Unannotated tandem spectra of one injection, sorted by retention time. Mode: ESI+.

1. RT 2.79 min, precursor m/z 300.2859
285.273 36.8, 265.255 36.8, 264.234 36.1, 263.747 48.9, 260.992 36.8, 257.252 36.8, 240.986 44.4, 239.230 57.1, 235.164 45.1, 234.263 39.1, 231.198 49.6, 198.964 36.8, 182.988 39.1, 172.075 44.4, 162.971 100.0, 148.078 41.4, 141.149 42.1, 99.080 36.8

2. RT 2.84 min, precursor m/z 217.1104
215.163 74.7, 209.088 56.9, 203.022 65.8, 200.082 65.8, 196.962 75.9, 192.957 58.2, 173.132 56.9, 164.041 67.1, 159.112 100.0, 157.006 59.5, 154.956 56.9, 145.108 74.7, 140.997 55.7, 139.999 56.9, 134.956 55.7, 128.989 72.2, 123.080 56.9, 95.085 72.2

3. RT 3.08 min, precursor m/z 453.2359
451.210 100.0, 437.223 32.2, 435.194 37.0, 434.206 28.1, 433.196 84.1, 416.197 34.4, 415.186 23.3, 413.263 30.8, 390.193 32.2, 341.223 25.6, 293.136 23.3, 278.105 31.1, 263.155 49.6, 248.150 30.4, 206.100 28.5, 181.133 24.5, 153.023 23.7, 152.989 24.8

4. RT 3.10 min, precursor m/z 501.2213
501.219 15.8, 485.195 28.4, 484.197 54.0, 483.199 100.0, 401.183 8.7, 344.103 29.5, 329.215 8.2, 279.157 12.4, 278.118 8.5, 265.145 17.5, 264.141 51.0, 263.151 13.4, 246.135 8.5, 239.122 9.4, 238.123 13.2, 225.116 8.1, 180.091 9.1, 115.079 8.4

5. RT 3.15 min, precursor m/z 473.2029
471.218 23.1, 470.261 24.0, 470.197 33.5, 409.190 100.0, 352.019 21.9, 351.152 22.3, 327.192 22.7, 293.214 21.9, 287.117 28.5, 276.107 23.1, 275.074 21.5, 273.177 21.1, 248.141 21.9, 211.149 25.2, 203.079 21.1, 194.097 24.0, 181.048 22.3, 175.133 24.8

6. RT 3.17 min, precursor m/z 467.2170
447.214 5.7, 385.233 6.4, 346.133 4.4, 345.130 28.1, 250.148 9.0, 249.149 23.9, 248.147 100.0, 246.132 7.0, 138.037 4.6

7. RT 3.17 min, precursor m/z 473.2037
471.196 100.0, 470.208 65.2, 427.279 64.1, 409.190 57.3, 393.217 55.1, 393.154 58.4, 349.218 69.7, 323.987 61.8, 293.136 56.2, 273.150 60.7, 250.154 50.6, 249.151 95.5, 230.089 55.1, 194.075 51.7, 192.046 49.4, 176.011 50.6, 131.065 57.3, 124.040 59.6

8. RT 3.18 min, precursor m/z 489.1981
487.209 45.0, 389.211 22.1, 389.141 21.2, 367.113 49.4, 357.930 26.0, 337.171 20.8, 330.215 21.2, 286.141 21.2, 284.139 24.3, 270.130 100.0, 263.188 24.7, 246.230 22.1, 246.131 21.2, 239.044 24.3, 229.034 26.9, 192.079 23.8, 162.087 50.2, 127.018 22.1

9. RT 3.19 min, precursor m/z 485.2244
483.208 37.0, 465.180 32.2, 407.266 23.0, 305.178 21.7, 303.151 33.9, 285.929 22.2, 281.153 22.2, 270.130 100.0, 264.136 33.9, 237.116 21.7, 218.965 25.2, 165.143 21.3, 162.088 29.6, 141.058 21.7, 135.083 25.2, 121.102 23.9, 121.062 23.5, 119.089 26.5

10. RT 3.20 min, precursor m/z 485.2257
485.225 37.4, 483.198 62.2, 474.570 20.2, 407.150 31.3, 386.239 22.9, 367.125 27.1, 350.175 35.1, 344.099 21.8, 309.171 20.6, 281.138 27.9, 270.131 100.0, 264.147 28.2, 236.143 19.5, 188.042 19.8, 183.136 21.8, 177.058 21.4, 162.093 19.1, 159.126 22.1

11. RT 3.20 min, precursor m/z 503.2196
501.195 40.2, 487.212 18.6, 486.210 64.3, 485.216 100.0, 439.213 23.0, 403.238 15.0, 331.084 19.7, 291.116 15.2, 279.148 20.2, 265.145 31.0, 264.143 59.3, 256.069 16.1, 242.151 15.2, 238.082 16.3, 223.073 18.0, 190.074 15.0, 171.120 17.7, 136.112 15.0

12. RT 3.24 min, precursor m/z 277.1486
253.218 6.2, 248.118 7.0, 247.113 6.8, 246.117 25.2, 245.149 8.4, 245.116 100.0, 243.104 6.1, 225.110 6.6, 221.155 6.9, 220.980 6.2, 190.093 18.3, 187.036 6.9, 179.070 6.4, 176.087 6.6, 162.100 5.9, 161.096 6.2, 135.079 6.1, 133.111 6.4

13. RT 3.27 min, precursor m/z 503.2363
487.207 8.4, 486.219 35.8, 485.214 100.0, 378.222 8.5, 361.127 9.9, 344.094 12.9, 312.257 7.6, 281.166 10.4, 278.998 7.8, 265.144 17.2, 264.143 53.3, 249.148 7.5, 246.133 19.1, 238.126 18.0, 218.103 7.3, 206.094 9.5, 181.117 8.1, 180.091 7.8

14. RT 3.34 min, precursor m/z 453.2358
451.212 23.0, 437.213 21.9, 436.216 32.7, 435.216 55.5, 434.205 17.3, 433.193 22.6, 419.198 21.4, 417.204 100.0, 399.189 19.6, 343.232 15.9, 294.094 33.9, 293.113 21.7, 261.142 18.0, 251.071 20.0, 248.147 23.0, 180.142 17.3, 141.020 18.0, 121.099 17.3

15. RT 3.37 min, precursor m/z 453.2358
451.214 14.6, 436.217 23.1, 435.211 100.0, 419.214 15.3, 418.207 28.8, 417.203 75.4, 343.240 20.7, 321.256 12.0, 311.128 17.5, 295.106 11.4, 294.099 12.7, 293.112 13.8, 278.101 19.3, 276.093 18.4, 257.086 11.1, 248.147 13.1, 181.021 12.3, 138.038 15.0

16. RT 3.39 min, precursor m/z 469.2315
467.225 5.7, 466.206 5.6, 414.121 4.7, 389.208 4.9, 346.138 8.2, 345.131 30.1, 277.177 6.0, 265.171 8.2, 263.158 6.1, 250.142 6.5, 249.153 18.5, 248.147 100.0, 205.089 4.8, 201.114 5.0, 193.091 5.0, 159.064 5.3, 150.131 5.3, 125.029 8.1

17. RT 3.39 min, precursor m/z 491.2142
489.270 42.8, 489.198 64.5, 431.215 36.8, 415.008 30.7, 409.223 34.3, 397.228 32.5, 388.134 38.0, 318.681 38.6, 316.741 38.6, 292.116 30.1, 288.945 30.7, 270.127 100.0, 253.102 33.8, 246.137 53.0, 166.072 56.6, 164.103 75.3, 152.048 32.5, 148.052 30.1

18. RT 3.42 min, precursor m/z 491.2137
489.203 27.7, 489.190 20.7, 489.173 18.4, 399.229 15.4, 385.235 16.6, 367.112 26.5, 292.129 16.6, 286.115 17.2, 280.116 23.3, 271.134 37.0, 270.130 100.0, 248.140 21.3, 246.149 30.9, 246.128 19.5, 239.029 14.9, 220.124 14.9, 211.066 19.5, 146.117 14.9

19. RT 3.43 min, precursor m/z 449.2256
449.220 24.8, 447.227 34.6, 435.212 100.0, 433.191 25.2, 417.207 81.1, 414.121 22.0, 352.173 25.6, 318.196 26.8, 312.131 21.3, 293.111 29.9, 278.100 21.7, 246.143 22.4, 209.022 22.0, 194.102 33.9, 175.041 23.6, 145.101 21.3, 122.098 26.0, 119.088 23.2

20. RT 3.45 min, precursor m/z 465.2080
447.173 6.8, 400.215 4.5, 345.129 12.5, 332.167 5.6, 328.103 4.7, 310.091 10.7, 264.153 5.6, 262.128 6.0, 248.912 4.3, 248.146 100.0, 244.122 5.2, 220.106 4.5, 194.033 4.2, 192.089 8.3, 180.081 4.8, 169.096 4.3, 149.033 5.3, 138.043 7.1

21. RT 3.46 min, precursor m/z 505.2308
503.246 89.1, 503.197 78.1, 487.223 98.4, 470.339 84.4, 441.212 100.0, 427.221 85.9, 335.230 75.0, 297.240 95.3, 292.128 81.3, 288.105 82.8, 244.164 82.8, 229.043 75.0, 194.929 84.4, 194.099 75.0, 189.047 78.1, 159.047 76.6, 140.112 78.1, 121.040 75.0

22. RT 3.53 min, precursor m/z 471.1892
469.213 100.0, 468.207 78.9, 453.160 50.0, 450.204 45.8, 439.224 32.5, 423.192 53.0, 410.192 44.6, 377.213 32.5, 327.131 31.9, 312.093 54.2, 279.227 31.9, 270.190 34.9, 251.199 31.3, 248.150 50.0, 244.108 31.9, 228.098 30.7, 215.144 31.9, 141.070 34.3

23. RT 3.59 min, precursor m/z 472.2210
472.214 100.0, 453.198 53.6, 417.833 52.6, 412.212 86.6, 407.214 68.0, 389.867 47.4, 289.137 48.4, 270.141 52.6, 262.128 53.6, 246.136 55.6, 243.090 55.6, 242.152 46.4, 241.097 53.6, 207.096 48.4, 195.079 52.6, 175.112 58.8, 153.070 53.6, 147.041 49.5

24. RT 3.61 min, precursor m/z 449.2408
435.221 14.5, 417.204 50.8, 415.212 14.2, 386.235 35.9, 385.230 100.0, 327.159 20.4, 294.097 26.7, 293.115 10.9, 264.148 13.9, 263.156 44.6, 249.142 21.4, 248.147 48.1, 247.135 20.9, 246.131 47.8, 218.103 14.1, 190.065 11.8, 177.063 11.4, 138.039 21.8

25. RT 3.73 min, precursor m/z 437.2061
435.212 66.1, 434.201 61.7, 418.200 61.7, 417.199 100.0, 416.211 46.9, 402.232 36.4, 393.134 33.3, 376.220 40.1, 361.159 42.6, 280.099 36.4, 279.126 56.2, 279.099 32.7, 192.087 42.6, 163.132 34.0, 151.107 38.3, 132.996 33.3, 98.067 32.1, 95.085 40.1

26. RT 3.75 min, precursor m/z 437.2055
435.227 100.0, 419.212 80.2, 418.216 62.9, 412.110 66.7, 404.191 62.9, 399.208 71.6, 318.126 62.9, 313.161 97.5, 303.142 75.3, 295.122 93.8, 279.132 72.8, 260.134 66.7, 251.136 71.6, 234.135 74.1, 229.085 71.6, 161.098 61.7, 152.052 62.9, 143.085 61.7

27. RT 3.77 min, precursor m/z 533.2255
526.146 92.6, 519.006 79.1, 487.989 70.2, 480.176 73.1, 455.046 94.0, 418.207 76.2, 416.192 100.0, 414.671 70.2, 406.175 73.1, 387.161 74.7, 336.214 70.2, 332.076 80.6, 289.123 97.1, 235.052 70.2, 231.131 70.2, 195.101 71.7, 194.102 68.7, 133.104 70.2

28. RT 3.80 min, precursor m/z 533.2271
531.382 75.7, 531.349 75.7, 531.182 80.0, 530.367 82.9, 500.795 94.3, 439.229 68.6, 387.267 75.7, 386.234 100.0, 365.204 68.6, 352.142 68.6, 242.157 84.3, 221.057 75.7, 200.245 72.9, 196.111 81.5, 190.099 74.3, 184.131 72.9, 147.118 72.9, 89.972 78.6

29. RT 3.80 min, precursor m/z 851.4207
787.461 7.2, 635.097 6.7, 530.320 7.0, 439.207 15.9, 438.198 43.2, 437.193 100.0, 406.359 7.3, 404.192 6.5, 346.217 6.8, 343.232 8.9, 320.198 7.3, 307.211 7.6, 265.965 7.2, 257.156 7.5, 246.117 7.8, 231.137 8.1, 151.075 7.2, 150.099 7.0

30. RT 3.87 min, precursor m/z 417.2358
415.205 100.0, 412.167 26.4, 401.222 47.8, 371.194 26.9, 357.206 72.7, 349.200 33.3, 344.199 26.4, 325.178 44.3, 297.181 26.9, 285.129 26.9, 249.139 29.4, 235.120 31.3, 233.122 37.3, 215.105 36.8, 214.143 31.3, 196.089 25.9, 177.094 25.9, 173.143 28.4

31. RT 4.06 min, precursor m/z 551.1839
505.171 18.9, 441.210 23.7, 440.206 25.6, 439.206 38.6, 438.233 23.7, 417.212 20.3, 358.228 24.5, 337.258 44.5, 336.254 100.0, 296.146 19.7, 295.147 21.7, 290.208 23.9, 254.085 18.6, 218.132 19.1, 180.132 30.4, 163.108 25.9, 156.008 18.0, 135.088 17.2

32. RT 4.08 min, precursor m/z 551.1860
470.201 16.1, 441.210 21.4, 440.208 29.6, 439.204 78.6, 434.197 27.0, 418.216 19.8, 417.211 29.6, 358.240 23.6, 336.252 100.0, 302.216 21.7, 295.148 34.9, 279.143 15.6, 263.172 16.4, 193.130 16.4, 179.216 16.4, 162.132 15.1, 152.114 16.7, 109.100 15.6

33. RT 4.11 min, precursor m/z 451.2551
449.188 29.4, 435.218 28.0, 434.729 22.1, 434.198 21.5, 433.198 100.0, 389.240 30.8, 387.248 42.2, 327.160 21.5, 310.094 45.7, 309.102 35.3, 292.081 23.9, 291.094 23.9, 263.156 57.1, 257.162 21.8, 251.129 21.5, 248.146 62.3, 247.143 23.9, 246.132 49.5

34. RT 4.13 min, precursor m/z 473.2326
471.174 100.0, 470.221 60.6, 435.198 32.3, 417.190 55.5, 412.212 51.0, 410.241 33.6, 409.223 80.6, 385.245 33.6, 383.171 30.3, 377.149 34.2, 369.146 30.3, 354.929 31.0, 308.171 38.7, 275.169 32.9, 265.131 32.3, 246.201 33.6, 172.949 38.1, 132.115 32.9

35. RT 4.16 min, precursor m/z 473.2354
471.172 100.0, 440.194 10.6, 412.239 15.9, 409.228 15.3, 375.218 10.6, 354.210 11.8, 346.920 12.9, 343.885 10.4, 334.928 10.6, 311.090 9.6, 251.142 11.6, 249.148 12.7, 232.173 12.1, 223.094 10.6, 178.072 9.6, 175.106 10.0, 171.099 11.2, 123.123 12.7

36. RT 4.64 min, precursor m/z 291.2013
289.248 19.1, 289.176 26.1, 289.121 28.3, 274.225 26.5, 273.220 50.9, 272.109 22.6, 253.192 20.0, 249.169 29.6, 230.995 20.0, 230.947 19.1, 215.102 21.7, 214.085 21.7, 212.009 22.6, 206.967 20.9, 165.058 28.7, 161.146 20.0, 160.134 100.0, 117.064 21.3

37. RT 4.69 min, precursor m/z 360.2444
358.213 79.1, 290.094 65.9, 272.099 53.8, 250.074 50.5, 232.184 49.4, 227.186 50.5, 203.041 52.7, 195.122 70.3, 183.146 57.1, 165.087 58.2, 162.147 57.1, 159.111 49.4, 133.105 61.5, 129.070 100.0, 125.065 58.2, 113.036 58.2, 107.081 53.8, 100.019 72.5

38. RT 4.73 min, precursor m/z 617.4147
615.165 7.6, 550.875 7.2, 491.652 6.3, 487.066 7.6, 477.185 6.7, 335.186 6.4, 334.188 8.0, 333.229 6.3, 333.194 9.5, 332.191 32.9, 331.185 100.0, 329.156 10.7, 313.170 10.4, 309.208 11.1, 287.222 7.2, 265.011 6.8, 263.123 7.5, 257.111 8.0

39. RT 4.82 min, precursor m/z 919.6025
831.317 84.4, 799.449 64.1, 790.072 71.9, 789.984 79.7, 769.959 85.9, 674.357 64.1, 637.251 64.1, 636.363 65.6, 633.378 64.1, 503.270 100.0, 490.168 87.5, 464.148 70.3, 418.187 62.5, 402.196 70.3, 366.175 75.0, 251.051 62.5, 239.087 64.1, 135.000 65.6

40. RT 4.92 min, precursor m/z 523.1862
516.521 76.9, 454.189 66.6, 411.206 100.0, 389.236 82.0, 351.199 62.8, 346.232 61.5, 310.210 70.5, 265.137 78.2, 250.144 66.6, 247.134 66.6, 244.108 64.1, 222.126 65.4, 217.126 69.2, 191.115 65.4, 161.996 66.6, 148.994 75.6, 143.090 64.1, 140.067 79.4

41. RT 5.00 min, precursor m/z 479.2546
465.314 9.5, 434.196 12.9, 433.197 17.6, 361.193 8.7, 319.149 8.9, 313.136 8.9, 311.101 8.7, 250.178 9.5, 249.147 29.5, 248.149 100.0, 247.070 9.5, 232.123 8.5, 220.941 8.5, 180.088 8.7, 177.086 8.9, 172.058 12.3, 138.034 10.0, 123.115 8.9

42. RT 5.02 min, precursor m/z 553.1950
535.321 51.5, 509.195 54.5, 487.154 48.5, 473.230 49.5, 441.215 100.0, 423.184 45.4, 421.166 48.5, 419.221 66.7, 413.237 81.8, 398.223 47.5, 369.922 45.4, 326.214 52.5, 295.151 52.5, 250.128 59.6, 247.139 50.5, 180.138 75.7, 162.129 53.5, 147.118 56.6

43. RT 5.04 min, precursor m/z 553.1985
441.212 100.0, 437.206 27.7, 419.238 40.5, 413.225 20.5, 304.228 24.2, 295.157 40.9, 276.148 22.7, 259.077 22.0, 251.140 19.7, 246.118 21.2, 181.147 22.7, 181.124 21.2, 181.093 26.1, 180.142 38.3, 179.009 22.0, 158.962 19.7, 152.149 26.9, 133.969 20.5

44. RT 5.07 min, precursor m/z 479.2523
435.181 4.8, 434.203 5.4, 433.198 17.9, 415.190 5.2, 249.152 20.5, 248.147 100.0

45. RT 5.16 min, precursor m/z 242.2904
231.098 100.0, 212.989 92.6, 212.101 69.1, 200.003 67.6, 199.146 72.1, 198.136 75.0, 191.071 64.7, 180.954 66.2, 180.128 76.5, 179.800 76.5, 175.167 88.2, 171.117 80.9, 159.120 70.6, 152.045 75.0, 151.046 64.7, 143.083 73.5, 115.085 67.6, 97.998 69.1

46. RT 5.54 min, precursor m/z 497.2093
449.191 18.4, 417.199 12.8, 387.236 16.6, 386.232 34.1, 385.233 100.0, 358.098 12.1, 279.108 15.2, 278.112 20.8, 264.147 16.3, 263.160 33.0, 246.130 58.3, 221.120 11.5, 220.111 17.5, 195.101 11.5, 166.069 11.7, 163.111 17.3, 138.039 19.2, 135.117 11.8

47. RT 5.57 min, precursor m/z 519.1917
453.787 19.3, 407.210 29.9, 386.229 24.9, 385.230 61.8, 371.259 15.3, 278.100 19.3, 264.156 29.9, 263.158 100.0, 259.169 16.0, 247.134 24.2, 246.132 71.5, 236.152 18.6, 220.118 42.5, 216.075 17.9, 212.142 16.6, 208.112 23.6, 153.080 17.9, 124.020 16.9

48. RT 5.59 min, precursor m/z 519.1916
436.091 13.0, 407.209 23.3, 385.231 64.7, 367.188 12.1, 325.722 12.1, 317.212 11.4, 303.228 12.4, 289.100 13.3, 265.160 21.3, 264.141 39.8, 263.158 100.0, 246.134 29.1, 236.150 11.7, 233.104 11.9, 210.104 11.7, 138.035 15.8, 128.058 11.4, 95.085 13.5

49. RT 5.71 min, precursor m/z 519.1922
517.221 100.0, 516.255 33.6, 479.357 25.2, 438.204 50.4, 430.204 22.6, 419.225 22.1, 407.214 31.0, 398.982 23.9, 360.279 28.8, 336.269 29.2, 326.380 22.1, 263.157 32.7, 254.083 22.1, 246.123 32.3, 213.166 21.2, 203.101 21.2, 180.069 27.0, 131.067 22.6

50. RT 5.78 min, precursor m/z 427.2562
409.236 15.2, 370.237 12.3, 368.226 9.6, 367.224 100.0, 365.190 11.5, 333.250 11.2, 329.175 8.6, 244.105 9.0, 226.129 8.8, 149.097 11.2, 147.077 8.6, 143.088 9.0, 140.030 8.8, 135.120 8.4, 131.086 9.3, 117.090 8.8, 108.092 10.5, 107.083 9.8

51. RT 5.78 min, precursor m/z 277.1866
275.193 47.5, 257.195 39.8, 252.238 30.4, 238.964 36.5, 235.172 75.7, 231.176 56.4, 221.121 100.0, 217.165 52.0, 205.122 30.4, 191.144 43.1, 177.093 37.0, 163.082 29.8, 160.126 33.2, 159.120 38.1, 145.070 37.0, 135.115 30.4, 131.084 47.0, 107.090 30.9

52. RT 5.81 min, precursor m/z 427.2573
406.222 10.7, 377.205 8.7, 369.242 14.8, 368.224 30.5, 367.224 100.0, 349.270 11.3, 349.058 10.1, 329.088 9.9, 317.917 9.7, 231.162 8.9, 229.157 8.7, 227.180 11.3, 194.099 8.7, 185.126 9.7, 147.121 8.9, 143.087 8.7, 123.047 9.1, 121.097 9.5

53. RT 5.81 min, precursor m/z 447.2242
445.265 49.2, 421.230 26.5, 386.227 59.5, 385.226 47.9, 309.127 24.8, 308.111 47.9, 307.131 71.9, 289.161 23.5, 280.114 100.0, 264.143 23.5, 248.139 28.5, 247.129 35.5, 246.130 56.2, 244.114 54.5, 220.119 24.0, 138.034 33.1, 131.074 22.3, 126.034 30.2

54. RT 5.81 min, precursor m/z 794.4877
778.832 41.3, 750.479 46.8, 723.409 55.9, 722.404 100.0, 589.115 44.9, 509.231 42.2, 494.263 43.1, 471.229 49.5, 465.233 50.4, 409.248 40.4, 389.239 45.9, 372.203 43.1, 357.091 42.2, 318.102 39.5, 243.934 46.8, 191.071 40.4, 186.134 38.5, 135.046 42.2

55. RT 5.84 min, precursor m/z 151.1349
151.133 34.2, 139.005 9.9, 136.104 33.3, 135.151 13.6, 135.104 100.0, 134.998 12.1, 134.098 21.2, 131.088 13.8, 120.075 9.9, 118.067 10.7, 108.082 11.6, 96.054 12.1

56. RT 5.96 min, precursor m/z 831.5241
829.507 27.9, 828.518 10.3, 479.262 9.5, 428.248 39.2, 427.249 100.0, 368.233 23.3, 367.229 33.6, 327.211 8.1, 307.278 12.3, 307.201 13.0, 275.180 10.2, 252.156 7.7, 191.104 8.4, 191.080 8.8, 187.145 9.1, 155.085 8.4, 152.080 7.9, 93.077 9.1

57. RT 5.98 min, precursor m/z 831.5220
431.243 5.1, 429.256 4.7, 428.250 27.9, 427.245 100.0, 399.296 4.3, 368.232 5.8, 367.226 40.4, 331.185 4.1, 325.227 7.2, 308.211 5.1, 307.261 4.1, 307.204 12.6, 245.126 4.7

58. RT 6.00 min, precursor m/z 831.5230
831.517 6.3, 829.527 7.4, 829.475 4.3, 827.459 5.1, 628.373 4.2, 429.260 4.7, 428.248 21.5, 427.245 100.0, 395.264 4.2, 368.228 12.4, 367.226 42.4, 325.213 4.6, 307.201 11.1, 303.125 4.1

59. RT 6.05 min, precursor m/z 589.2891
509.195 17.1, 508.196 41.9, 508.137 5.9, 507.196 100.0, 465.869 6.1, 443.229 8.2, 367.173 6.2, 303.126 9.6, 302.121 20.6, 288.105 9.1, 273.223 6.5, 263.247 7.0, 263.150 6.0, 246.136 5.8, 244.168 7.5, 236.015 5.7, 193.120 6.1, 147.119 6.0

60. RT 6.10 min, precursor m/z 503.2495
427.251 75.0, 387.855 76.6, 374.194 91.6, 350.961 86.6, 300.978 85.0, 300.895 75.0, 299.148 71.6, 276.158 73.3, 273.209 100.0, 258.192 78.3, 253.193 75.0, 248.154 75.0, 246.133 81.7, 244.168 91.6, 241.109 78.3, 239.106 76.6, 171.063 80.0, 153.034 70.0

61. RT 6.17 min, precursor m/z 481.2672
442.194 7.8, 436.221 8.7, 435.214 32.5, 413.019 8.1, 405.193 8.9, 295.119 13.9, 254.013 8.1, 250.141 19.4, 249.145 17.2, 248.146 100.0, 246.132 12.2, 235.127 8.9, 210.092 9.5, 202.077 8.3, 180.079 8.3, 164.056 7.5, 154.042 7.5, 138.040 11.6

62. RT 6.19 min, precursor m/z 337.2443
335.221 23.6, 335.117 25.4, 319.223 33.3, 309.251 20.3, 278.252 21.4, 271.177 20.3, 263.159 64.9, 262.160 22.8, 235.131 68.2, 222.153 21.4, 194.124 91.7, 186.085 19.9, 181.101 24.3, 149.091 100.0, 148.085 35.5, 130.169 25.7, 121.061 26.5, 117.072 21.0

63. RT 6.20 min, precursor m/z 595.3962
593.383 65.2, 519.123 65.2, 509.250 100.0, 393.216 72.7, 382.096 80.3, 354.228 72.7, 319.215 68.2, 309.200 68.2, 291.244 87.9, 285.115 75.7, 269.114 69.7, 244.145 72.7, 237.125 78.8, 223.073 78.8, 173.085 69.7, 163.071 84.9, 125.054 63.6, 122.978 66.7

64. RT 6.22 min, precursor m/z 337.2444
335.225 14.0, 320.226 10.7, 319.224 26.2, 315.160 8.9, 275.149 11.6, 264.159 9.1, 263.162 32.0, 262.218 9.7, 235.134 100.0, 223.131 16.7, 222.146 10.2, 194.128 28.2, 193.124 13.1, 153.129 11.9, 151.095 10.5, 149.095 58.5, 109.098 12.2, 109.029 10.7

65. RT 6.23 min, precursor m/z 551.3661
548.255 65.7, 458.755 74.6, 427.206 100.0, 419.229 68.7, 415.218 88.1, 405.246 74.6, 381.751 67.2, 346.917 80.6, 292.152 91.1, 283.194 79.1, 273.144 65.7, 248.144 67.2, 246.136 71.6, 192.018 64.2, 186.085 74.6, 178.998 65.7, 166.093 76.1, 155.065 68.7

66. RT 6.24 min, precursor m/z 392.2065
359.219 67.5, 352.166 74.7, 331.189 100.0, 315.200 79.5, 312.078 63.9, 294.108 62.7, 288.151 57.8, 263.105 67.5, 249.151 62.7, 237.061 68.7, 225.164 62.7, 221.057 62.7, 193.126 81.9, 182.061 61.5, 177.129 65.1, 147.119 61.5, 121.102 59.0, 115.079 63.9

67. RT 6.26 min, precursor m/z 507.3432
504.220 100.0, 433.242 47.2, 427.196 49.0, 421.227 46.2, 400.194 49.0, 384.196 54.7, 341.226 50.0, 341.201 46.2, 287.981 48.1, 286.902 58.5, 278.099 70.8, 259.125 46.2, 200.110 51.9, 199.118 67.9, 197.048 48.1, 185.123 47.2, 151.051 47.2, 146.101 53.8

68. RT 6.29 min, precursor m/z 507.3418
505.217 71.9, 504.222 89.3, 454.214 51.5, 435.393 48.6, 413.193 55.4, 399.204 56.3, 377.108 54.4, 366.761 56.3, 365.124 50.5, 359.146 55.4, 348.367 50.5, 249.135 73.8, 246.129 86.4, 242.089 49.5, 142.057 68.0, 138.033 100.0, 136.958 50.5, 105.063 53.4

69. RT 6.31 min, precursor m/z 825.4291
821.587 49.5, 797.420 70.7, 773.488 48.5, 751.042 51.5, 691.099 49.5, 624.846 49.5, 579.224 52.5, 537.182 48.5, 505.159 59.6, 494.984 51.5, 489.339 51.5, 449.204 71.7, 410.195 55.5, 407.184 72.7, 343.227 100.0, 235.132 49.5, 226.948 49.5, 161.123 49.5

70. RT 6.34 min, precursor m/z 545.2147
543.321 65.8, 530.368 60.2, 529.368 100.0, 526.986 53.7, 504.546 50.9, 406.083 68.5, 404.089 88.0, 280.104 75.0, 279.106 65.8, 278.101 59.3, 246.133 72.3, 237.094 50.9, 218.100 85.2, 208.099 55.6, 178.064 74.1, 160.115 53.7, 125.033 96.3, 121.071 55.6

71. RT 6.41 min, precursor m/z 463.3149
461.231 67.9, 457.205 51.9, 443.345 48.1, 419.209 100.0, 418.704 50.9, 405.875 52.8, 370.183 60.4, 324.045 48.1, 315.178 57.6, 288.086 48.1, 261.040 50.0, 229.080 67.9, 228.132 46.2, 218.113 55.7, 171.065 49.1, 158.118 49.1, 156.071 50.0, 111.005 47.2

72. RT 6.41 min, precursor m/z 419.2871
416.752 57.6, 416.350 57.6, 395.216 66.3, 372.188 56.5, 357.182 59.8, 338.261 68.5, 313.165 55.5, 291.124 78.3, 285.106 55.5, 257.150 53.3, 256.162 64.1, 222.106 60.9, 220.109 56.5, 219.105 100.0, 180.128 66.3, 178.107 67.4, 160.995 55.5, 140.056 54.4

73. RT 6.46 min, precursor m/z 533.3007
500.237 5.7, 453.204 6.7, 452.205 7.9, 451.209 27.5, 436.194 6.3, 435.203 11.7, 434.201 14.8, 433.195 29.3, 309.167 5.0, 250.150 8.3, 249.149 13.9, 248.148 100.0, 194.102 4.2, 192.087 7.0, 163.013 4.9, 152.048 7.1, 138.041 9.9, 126.033 6.0

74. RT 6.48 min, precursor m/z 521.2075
411.228 12.3, 410.238 15.7, 409.230 21.9, 401.223 8.8, 388.246 27.6, 387.247 35.7, 367.242 8.2, 340.169 8.2, 265.151 12.7, 264.149 34.7, 263.157 100.0, 247.133 15.9, 246.129 42.8, 220.117 20.3, 216.140 8.8, 189.107 9.4, 180.093 17.1, 111.045 8.1

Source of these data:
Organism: Cyanobacteria
Instrument: maXis
Preparation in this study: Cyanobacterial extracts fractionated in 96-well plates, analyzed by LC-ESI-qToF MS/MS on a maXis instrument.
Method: LC-ESI-qToF MS/MS, maXis
Study: Cyanobacteria
